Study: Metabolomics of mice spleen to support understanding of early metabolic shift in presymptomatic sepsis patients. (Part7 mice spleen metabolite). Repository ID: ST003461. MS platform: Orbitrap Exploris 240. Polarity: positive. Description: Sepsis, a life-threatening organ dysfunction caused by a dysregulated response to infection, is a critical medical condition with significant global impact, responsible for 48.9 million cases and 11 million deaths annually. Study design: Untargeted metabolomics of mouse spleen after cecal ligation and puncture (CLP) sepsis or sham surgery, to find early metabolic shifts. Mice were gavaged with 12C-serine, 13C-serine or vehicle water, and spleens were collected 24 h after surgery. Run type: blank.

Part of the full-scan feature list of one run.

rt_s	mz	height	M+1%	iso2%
738	136.990	7.8e4	-	-
738	177.112	6.3e4	-	-
738	132.102	5.5e4	-	-
739	422.348	9.9e4	-	-
739	267.268	7.3e4	-	-
739	282.204	6.1e4	-	-
739	716.436	6.1e4	-	-
739	141.001	6.0e4	-	-
739	306.300	8.7e4	-	-
739	197.117	7.1e4	-	-
739	192.008	6.2e4	-	-
739	210.110	5.4e4	-	-
740	526.431	2.7e5	26	-
740	543.842	7.4e4	-	-
740	184.133	6.7e4	-	-
741	479.371	3.4e5	-	-
741	440.382	7.9e4	-	-
741	446.802	7.2e4	-	-
741	287.269	6.4e4	-	-
741	114.055	6.2e4	-	-
741	129.048	5.5e4	-	-
741	533.341	5.4e4	-	-
741	503.887	9.4e4	77	-
741	313.310	6.7e4	-	-
741	135.102	6.6e4	-	-
741	257.247	6.6e4	-	-
741	207.174	6.5e4	-	-
741	88.039	6.5e4	-	-
742	482.405	2.5e5	38	-
742	187.096	7.1e4	-	-
742	135.969	5.8e4	-	-
742	422.311	5.3e4	-	-
743	598.453	2.3e5	39	-
743	385.379	2.0e5	-	-
743	99.080	7.9e4	-	-
743	587.868	6.3e4	-	-
743	237.185	6.0e4	-	-
743	121.954	5.9e4	-	-
743	313.178	5.8e4	-	-
743	148.097	5.3e4	-	-
743	315.253	7.9e4	-	-
743	84.044	7.8e4	-	-
743	127.112	7.4e4	-	-
743	163.075	7.1e4	-	-
743	529.332	6.0e4	-	-
743	245.051	5.9e4	-	-
743	670.233	5.1e4	-	-
744	438.379	2.6e5	-	-
744	158.118	8.1e4	-	-
744	70.073	7.9e4	-	-
744	177.956	7.6e4	-	-
744	73.969	6.8e4	-	-
744	452.394	5.1e4	-	-
745	289.274	2.9e5	-	-
745	439.379	2.5e5	-	-
745	306.300	7.7e4	-	-
745	331.889	7.6e4	-	-
745	237.221	5.1e4	-	-
745	471.795	8.2e4	-	-
745	433.332	6.6e4	-	-
745	320.921	5.7e4	-	-
746	377.326	1.2e5	-	-
746	243.195	7.3e4	-	-
746	187.133	6.7e4	-	-
746	319.284	6.6e4	-	-
746	326.147	5.8e4	-	-
747	554.428	2.2e5	-	-
747	394.353	1.9e5	-	-
747	481.817	9.4e4	-	-
747	481.891	7.2e4	-	-
747	470.812	7.1e4	-	-
747	129.048	6.5e4	-	-
747	337.932	6.4e4	-	-
747	804.490	6.2e4	-	-
747	148.973	5.8e4	-	-
747	350.327	1.7e5	-	-
747	359.243	7.3e4	-	-
747	133.959	5.9e4	-	-
747	256.300	5.5e4	-	-
748	427.303	1.8e5	-	-
748	565.855	7.6e4	-	-
748	343.296	6.8e4	-	-
748	532.710	6.7e4	-	-
748	543.841	6.3e4	-	-
748	202.144	5.6e4	-	-
749	333.300	2.6e5	-	-
749	348.274	2.6e5	-	-
749	139.075	7.8e4	-	-
749	691.350	7.5e4	-	-
749	305.248	7.0e4	-	-
749	135.080	6.4e4	-	-
749	288.290	6.1e4	-	-
749	233.175	6.1e4	-	-
749	336.311	5.9e4	-	-
749	218.211	5.2e4	-	-
749	183.174	7.9e4	-	-
749	207.159	7.1e4	-	-
749	521.829	6.8e4	-	-
749	172.170	6.4e4	-	-
750	632.277	6.1e4	-	-
